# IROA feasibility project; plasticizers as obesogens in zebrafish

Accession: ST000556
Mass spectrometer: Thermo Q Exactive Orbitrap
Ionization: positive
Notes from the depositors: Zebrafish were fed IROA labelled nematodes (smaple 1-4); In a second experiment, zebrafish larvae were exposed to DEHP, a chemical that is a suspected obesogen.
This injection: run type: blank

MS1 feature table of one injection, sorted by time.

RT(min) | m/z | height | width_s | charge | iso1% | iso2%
15.36 | 394.353 | 5.9e4 | 4 | 1 | 22 | -
15.36 | 356.351 | 4.4e4 | 3 | - | - | -
15.36 | 378.333 | 4.0e4 | 3 | 1 | 28 | -
15.36 | 434.482 | 3.0e4 | 5 | - | - | -
15.36 | 399.306 | 2.6e4 | 4 | 1 | 13 | -
15.37 | 120.025 | 1.7e4 | 14 | - | - | -
15.38 | 84.057 | 4.0e4 | 1 | - | - | -
15.38 | 102.535 | 2.9e4 | 3 | - | - | -
15.38 | 100.076 | 2.5e4 | 127 | - | - | -
15.38 | 323.259 | 1.8e4 | 3 | - | - | -
15.38 | 777.233 | 1.7e4 | 12 | - | - | -
15.38 | 111.055 | 1.6e4 | 26 | - | - | -
15.38 | 199.205 | 2.0e4 | 5 | - | - | -
15.39 | 227.199 | 3.8e4 | 3 | - | - | -
15.39 | 85.076 | 6.2e4 | 1 | - | - | -
15.39 | 81.520 | 3.8e4 | 1 | - | - | -
15.41 | 327.323 | 4.5e4 | 50 | - | - | -
15.42 | 434.474 | 4.2e4 | 3 | - | - | -
15.42 | 317.268 | 1.7e4 | 3 | - | - | -
15.43 | 85.076 | 1.3e5 | 1 | - | - | -
15.43 | 338.342 | 6.0e4 | 10 | - | - | -
15.43 | 97.076 | 5.9e4 | 6 | - | - | -
15.43 | 84.057 | 4.8e4 | 4 | - | - | -
15.43 | 356.351 | 4.0e4 | 3 | - | - | -
15.43 | 378.335 | 3.8e4 | 3 | 1 | 24 | -
15.43 | 83.081 | 3.2e4 | 11 | - | - | -
15.43 | 83.041 | 3.2e4 | 6 | - | - | -
15.44 | 352.318 | 4.1e4 | 4 | 1 | 30 | -
15.44 | 350.325 | 6.3e4 | 4 | - | - | -
15.44 | 217.159 | 4.7e4 | 3 | - | - | -
15.44 | 355.281 | 3.0e4 | 5 | - | - | -
15.44 | 374.301 | 1.7e4 | 2 | - | - | -
15.44 | 165.090 | 1.6e4 | 3 | - | - | -
15.45 | 228.231 | 4.6e4 | 5 | 1 | 21 | -
15.45 | 333.299 | 3.4e4 | 3 | - | - | -
15.45 | 136.087 | 1.6e4 | 28 | - | - | -
15.46 | 351.328 | 2.0e4 | 5 | - | - | -
15.46 | 85.076 | 1.0e5 | 1 | - | - | -
15.46 | 90.526 | 1.0e5 | 4 | - | - | -
15.46 | 225.090 | 3.1e4 | 3 | - | - | -
